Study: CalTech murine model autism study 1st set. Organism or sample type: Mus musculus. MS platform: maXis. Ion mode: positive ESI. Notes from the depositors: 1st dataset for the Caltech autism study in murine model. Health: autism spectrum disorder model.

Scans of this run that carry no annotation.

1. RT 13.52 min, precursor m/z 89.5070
S over 50%:
87.004
M 10 to 50%:
77.999
W up to 10%:
77.001, 82.996, 86.007

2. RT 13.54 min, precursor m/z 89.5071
S over 50%:
87.004
M 10 to 50%:
77.999
W up to 10%:
77.001, 82.997, 86.006, 88.005

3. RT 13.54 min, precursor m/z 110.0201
S over 50%:
87.004
M 10 to 50%:
77.999, 82.996, 96.009, 99.013
W up to 10%:
77.001, 86.007, 88.005, 89.008, 90.009, 90.947, 97.007, 98.013, 99.947, 110.023

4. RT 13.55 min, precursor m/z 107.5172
S over 50%:
84.015, 86.008, 93.018
M 10 to 50%:
75.997, 91.893, 95.012, 101.987, 105.910

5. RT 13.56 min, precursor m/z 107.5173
S over 50%:
84.017, 86.006, 97.953
M 10 to 50%:
75.011, 79.023, 93.022, 95.014, 95.033, 102.013, 105.933

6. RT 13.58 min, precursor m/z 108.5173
S over 50%:
87.005
M 10 to 50%:
77.999, 96.010
W up to 10%:
77.001, 82.998, 86.007, 90.948, 95.012, 97.001, 99.948

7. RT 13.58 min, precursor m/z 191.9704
S over 50%:
150.935, 191.973
M 10 to 50%:
84.962, 98.974, 130.995, 131.952, 132.958, 138.988, 141.956, 146.992, 147.981, 148.973, 149.952, 150.969, 152.933, 164.987, 165.009, 168.942, 173.964, 174.916, 174.980, 178.922

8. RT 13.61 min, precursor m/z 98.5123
S over 50%:
87.004
M 10 to 50%:
77.998, 88.006, 96.010
W up to 10%:
77.002, 82.996, 86.008, 87.030, 89.012, 89.965, 90.012, 90.992, 97.001

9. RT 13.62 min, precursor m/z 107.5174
S over 50%:
77.002, 86.009, 97.951
M 10 to 50%:
75.008, 84.015, 93.020, 96.020, 97.994, 98.016, 98.949, 103.973, 105.999

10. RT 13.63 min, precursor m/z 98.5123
S over 50%:
87.004
M 10 to 50%:
77.999, 90.009, 96.010
W up to 10%:
77.001, 79.000, 81.960, 82.998, 86.007, 88.002, 90.949, 95.013, 97.000

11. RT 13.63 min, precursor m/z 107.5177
S over 50%:
86.007
M 10 to 50%:
77.001, 77.999, 81.997, 84.014, 85.002, 87.006, 89.963, 93.020, 97.955

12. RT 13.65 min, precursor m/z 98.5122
S over 50%:
87.004
M 10 to 50%:
77.999, 96.010, 97.007
W up to 10%:
82.998, 86.004, 88.112, 90.004, 90.945, 95.013

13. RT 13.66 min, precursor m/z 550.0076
S over 50%:
526.992
M 10 to 50%:
115.960, 133.971, 527.494, 538.505
W up to 10%:
95.013, 116.956, 166.946, 196.168, 229.921, 320.927, 332.802, 459.100, 467.201, 503.922, 504.237, 508.990, 517.996, 525.993, 528.005, 528.484, 528.984

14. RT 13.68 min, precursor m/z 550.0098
S over 50%:
526.992
M 10 to 50%:
115.961, 321.930, 525.987, 538.502
W up to 10%:
74.934, 113.964, 133.972, 227.926, 243.162, 249.934, 330.747, 344.839, 407.167, 451.693, 470.995, 490.471, 506.685, 517.991, 519.516, 527.490, 527.985

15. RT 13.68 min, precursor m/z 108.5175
S over 50%:
87.004
M 10 to 50%:
77.999, 86.008, 96.009
W up to 10%:
77.001, 82.998, 90.948, 95.011, 96.999, 97.952, 98.016, 99.948

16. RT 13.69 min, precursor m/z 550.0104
S over 50%:
526.991
M 10 to 50%:
115.960, 527.502, 538.499
W up to 10%:
166.940, 247.936, 319.937, 321.817, 424.802, 449.373, 450.921, 454.883, 466.558, 482.036, 505.905, 525.986, 526.502, 528.514, 528.996, 536.998, 539.504, 547.977

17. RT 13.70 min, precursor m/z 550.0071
S over 50%:
526.995, 527.497
M 10 to 50%:
115.958, 133.970, 229.924, 526.006, 527.999, 538.506
W up to 10%:
74.933, 274.953, 321.936, 329.867, 329.974, 364.827, 400.822, 430.252, 443.844, 449.882, 470.954, 518.139, 528.501, 537.704

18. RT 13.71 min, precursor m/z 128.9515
S over 50%:
117.006
M 10 to 50%:
87.002, 90.952, 105.960, 107.998, 108.957, 110.977, 115.944, 117.980, 118.919, 118.942, 118.972, 123.954, 125.938, 126.968, 128.948
W up to 10%:
100.939, 111.968, 116.977, 118.003, 120.965

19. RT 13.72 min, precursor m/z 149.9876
S over 50%:
140.951
M 10 to 50%:
110.978, 113.966, 126.971, 127.036, 128.985, 133.980, 141.958, 142.953, 149.988
W up to 10%:
94.958, 101.939, 104.079, 113.950, 114.948, 127.970, 128.955, 131.927, 133.954, 137.965

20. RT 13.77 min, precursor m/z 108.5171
S over 50%:
87.004
M 10 to 50%:
77.999, 86.007
W up to 10%:
77.000, 81.997, 82.996, 88.952, 96.010, 99.947, 100.944

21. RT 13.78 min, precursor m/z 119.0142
S over 50%:
107.020, 108.013
M 10 to 50%:
76.929, 87.002, 96.010, 97.946, 99.013, 100.076, 108.959, 110.010, 112.981, 113.962, 114.982, 119.015
W up to 10%:
94.944

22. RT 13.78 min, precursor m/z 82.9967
S over 50%:
77.998
M 10 to 50%:
78.501, 79.021, 79.521, 79.572, 82.997

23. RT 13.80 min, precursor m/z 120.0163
S over 50%:
108.016
M 10 to 50%:
96.012, 97.014, 99.008, 109.015, 111.968, 112.982, 113.965
W up to 10%:
80.010, 100.005, 108.043, 108.070, 110.021, 114.979, 115.942, 117.021

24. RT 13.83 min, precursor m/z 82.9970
S over 50%:
77.999
M 10 to 50%:
75.495, 78.499, 80.681

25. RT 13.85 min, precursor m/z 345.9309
S over 50%:
268.907, 281.909
M 10 to 50%:
204.889, 214.880, 215.881, 217.884, 232.887, 246.872, 248.918, 250.892, 260.875, 263.905, 264.920, 278.886, 280.922, 282.938, 305.912, 320.920, 321.388, 322.923, 323.905, 323.929

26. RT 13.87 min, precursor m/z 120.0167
S over 50%:
108.015
M 10 to 50%:
99.011, 111.967, 112.980, 113.964, 117.014
W up to 10%:
87.004, 88.003, 89.965, 92.871, 96.994, 97.023, 98.967, 105.014, 109.015, 110.009, 114.971, 118.012

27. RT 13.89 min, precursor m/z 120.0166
S over 50%:
108.015
M 10 to 50%:
97.955, 111.967, 112.978, 113.965
W up to 10%:
88.007, 94.956, 99.011, 100.956, 108.047, 109.116, 110.016, 114.980, 117.015, 118.015, 118.087

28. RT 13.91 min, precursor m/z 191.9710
S over 50%:
164.985, 173.961, 191.971
M 10 to 50%:
113.963, 132.958, 142.953, 148.990, 149.942, 149.969, 150.933, 150.970, 152.934, 155.977, 157.994, 162.983, 170.948, 173.984, 174.988, 182.115, 186.959, 188.993
W up to 10%:
132.976

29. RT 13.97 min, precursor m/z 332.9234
S over 50%:
245.888, 308.903, 309.906
M 10 to 50%:
187.889, 190.870, 200.870, 218.866, 219.892, 235.875, 249.881, 254.884, 263.899, 265.790, 279.920, 281.910, 283.912, 290.897, 291.895, 307.911, 308.876, 311.088, 328.940

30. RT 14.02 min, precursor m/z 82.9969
S over 50%:
77.999
M 10 to 50%:
76.516, 82.999

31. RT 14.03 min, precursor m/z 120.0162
S over 50%:
108.015, 113.962
M 10 to 50%:
97.016, 97.962, 99.013, 105.017, 109.016, 112.980, 114.968, 117.015, 118.014
W up to 10%:
99.947, 107.946, 111.967

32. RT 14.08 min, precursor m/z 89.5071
S over 50%:
87.004
M 10 to 50%:
77.999, 86.006
W up to 10%:
77.002, 82.998

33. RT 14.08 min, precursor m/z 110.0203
S over 50%:
87.004
M 10 to 50%:
77.999, 96.009, 98.014, 99.013
W up to 10%:
77.003, 82.996, 86.007, 90.007, 90.947, 97.000, 99.948, 110.019

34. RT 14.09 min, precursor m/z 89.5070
S over 50%:
87.005
M 10 to 50%:
77.999
W up to 10%:
77.002, 86.008, 88.004

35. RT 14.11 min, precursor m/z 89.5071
S over 50%:
87.005
M 10 to 50%:
77.999
W up to 10%:
82.997, 86.006, 88.006

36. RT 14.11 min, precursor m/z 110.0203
S over 50%:
87.005
M 10 to 50%:
77.999, 82.996, 96.009, 99.013
W up to 10%:
86.007, 90.009, 90.948, 96.999, 97.013, 97.994, 98.015, 99.949, 105.015, 110.019

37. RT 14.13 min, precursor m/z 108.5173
S over 50%:
87.005
M 10 to 50%:
77.001, 78.000, 86.006, 96.008, 98.949
W up to 10%:
82.993, 83.038, 88.006, 90.950, 94.024, 95.014, 99.012, 99.939

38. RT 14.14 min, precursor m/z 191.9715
S over 50%:
191.972
M 10 to 50%:
99.953, 113.963, 131.949, 131.970, 132.960, 142.960, 146.976, 147.989, 149.011, 149.958, 150.934, 152.965, 155.974, 156.963, 157.989, 162.992, 164.035, 168.945, 173.960, 174.981, 176.976

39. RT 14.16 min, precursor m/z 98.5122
S over 50%:
87.004
M 10 to 50%:
77.998, 88.007, 90.947, 96.010, 97.010
W up to 10%:
77.002, 82.998

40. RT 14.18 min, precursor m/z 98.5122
S over 50%:
87.004, 96.009
M 10 to 50%:
77.001, 77.997, 86.006
W up to 10%:
81.961, 81.997, 88.005, 88.954, 89.092, 89.967, 90.947, 95.012

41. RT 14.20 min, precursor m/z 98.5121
S over 50%:
77.999, 87.004
M 10 to 50%:
96.008, 97.009
W up to 10%:
88.007, 90.951

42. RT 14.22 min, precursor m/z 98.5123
S over 50%:
87.005
M 10 to 50%:
77.998, 86.007, 88.004, 96.011
W up to 10%:
82.017, 88.963, 95.014

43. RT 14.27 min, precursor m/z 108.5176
S over 50%:
87.005, 96.009
M 10 to 50%:
77.001, 77.998, 82.995, 85.007, 86.008, 86.909, 90.941, 95.014, 99.011, 99.944, 106.001
W up to 10%:
87.968, 97.946

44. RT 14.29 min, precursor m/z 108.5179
S over 50%:
77.997, 82.998, 86.009, 87.005, 96.012
M 10 to 50%:
78.064, 95.033

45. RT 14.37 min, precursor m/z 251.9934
S over 50%:
227.938
M 10 to 50%:
121.010, 129.960, 132.957, 136.009, 139.975, 148.976, 164.984, 167.918, 168.929, 170.901, 176.983, 178.921, 184.995, 185.926, 192.962, 193.953, 207.171, 209.924, 228.947, 245.945, 249.044

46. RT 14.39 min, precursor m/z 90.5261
S over 50%:
87.005
M 10 to 50%:
77.999, 88.006, 88.023
W up to 10%:
75.989

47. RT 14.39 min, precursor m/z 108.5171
S over 50%:
87.002
M 10 to 50%:
77.995, 81.997, 86.010

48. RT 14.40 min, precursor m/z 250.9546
S over 50%:
227.937
M 10 to 50%:
98.976, 104.109, 124.112, 129.971, 138.964, 163.074, 164.990, 167.920, 176.924, 178.922, 185.927, 188.986, 209.970, 213.081, 223.007, 226.896, 229.994, 245.947, 248.917, 249.185
W up to 10%:
165.961

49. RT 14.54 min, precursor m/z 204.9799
S over 50%:
158.976, 176.984
M 10 to 50%:
102.966, 132.959, 142.955, 143.959, 144.979, 145.970, 159.009, 160.962, 164.964, 165.009, 180.967, 181.995, 188.997, 193.949, 193.980, 193.996, 194.996, 204.979
W up to 10%:
139.996, 163.920

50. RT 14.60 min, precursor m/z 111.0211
S over 50%:
87.004, 97.009
M 10 to 50%:
77.999, 88.002, 88.059, 90.009, 93.025, 96.012, 99.948
W up to 10%:
88.122

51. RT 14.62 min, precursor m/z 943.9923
S over 50%:
943.995
M 10 to 50%:
373.877, 436.766, 566.812, 591.695, 634.756, 716.285, 768.210, 791.759, 803.008, 872.950, 893.890
W up to 10%:
452.786, 476.842, 592.674, 741.813, 763.331, 782.712, 794.705, 800.777, 817.403, 923.004

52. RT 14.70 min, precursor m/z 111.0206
S over 50%:
77.998, 87.005
M 10 to 50%:
84.015, 90.948, 91.007, 92.012, 97.013, 98.010, 99.013, 99.948, 100.011, 107.011, 107.024

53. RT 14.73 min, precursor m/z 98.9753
S over 50%:
98.976
W up to 10%:
87.005, 93.002, 93.903

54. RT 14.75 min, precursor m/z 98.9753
S over 50%:
98.976
W up to 10%:
88.003, 96.012

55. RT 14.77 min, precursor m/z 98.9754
S over 50%:
98.975
W up to 10%:
77.998, 87.022

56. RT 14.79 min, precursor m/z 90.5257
S over 50%:
87.005
M 10 to 50%:
77.998, 79.007, 88.004

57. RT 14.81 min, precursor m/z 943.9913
S over 50%:
943.989
M 10 to 50%:
443.868, 533.724, 692.230, 854.421
W up to 10%:
80.951, 132.989, 394.876, 473.779, 561.804, 614.159, 655.224, 704.646, 716.524, 726.722, 766.208, 769.994, 778.742, 821.803, 874.716, 877.670, 886.022

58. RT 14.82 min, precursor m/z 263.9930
S over 50%:
175.976, 193.984, 221.981
M 10 to 50%:
115.952, 116.968, 120.979, 144.996, 163.019, 176.986, 178.000, 187.973, 191.970, 208.967, 211.017, 221.021, 224.091, 227.160, 228.129, 235.044, 245.078, 250.004, 253.954

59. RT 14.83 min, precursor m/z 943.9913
S over 50%:
943.994
M 10 to 50%:
123.059, 172.997, 411.406, 442.888, 451.711, 527.671, 609.717, 629.853, 762.674, 802.168, 819.850, 855.182, 922.011, 941.653
W up to 10%:
607.833, 664.759, 669.714, 773.744, 834.752, 847.902, 920.418

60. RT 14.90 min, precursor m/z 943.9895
S over 50%:
943.994
M 10 to 50%:
231.911, 637.050, 670.889, 691.779, 803.379
W up to 10%:
248.870, 426.987, 513.698, 566.694, 570.684, 579.644, 704.282, 739.694, 745.009, 746.801, 766.897, 767.722, 775.620, 781.774, 786.211, 846.614

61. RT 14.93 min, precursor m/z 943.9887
S over 50%:
943.997
M 10 to 50%:
616.017, 639.852
W up to 10%:
135.001, 473.855, 482.897, 497.587, 604.755, 623.585, 650.731, 658.350, 697.154, 732.523, 746.720, 760.890, 768.746, 787.258, 814.862, 826.273, 830.313, 834.334, 921.936

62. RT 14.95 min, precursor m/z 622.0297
S over 50%:
622.032
M 10 to 50%:
125.031, 225.926, 256.832, 325.805, 393.974, 398.841, 418.823, 478.661
W up to 10%:
164.960, 167.999, 248.971, 305.902, 339.824, 406.872, 429.820, 436.910, 476.425, 480.848, 504.852, 571.784, 588.103

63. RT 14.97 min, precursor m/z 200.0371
S over 50%:
98.976
M 10 to 50%:
116.986, 156.979, 157.973, 175.986, 177.984
W up to 10%:
99.072, 100.941, 118.943, 126.965, 131.995, 134.994, 138.950, 140.009, 155.972, 157.064, 159.943, 173.984, 174.964, 174.990, 176.986, 178.019
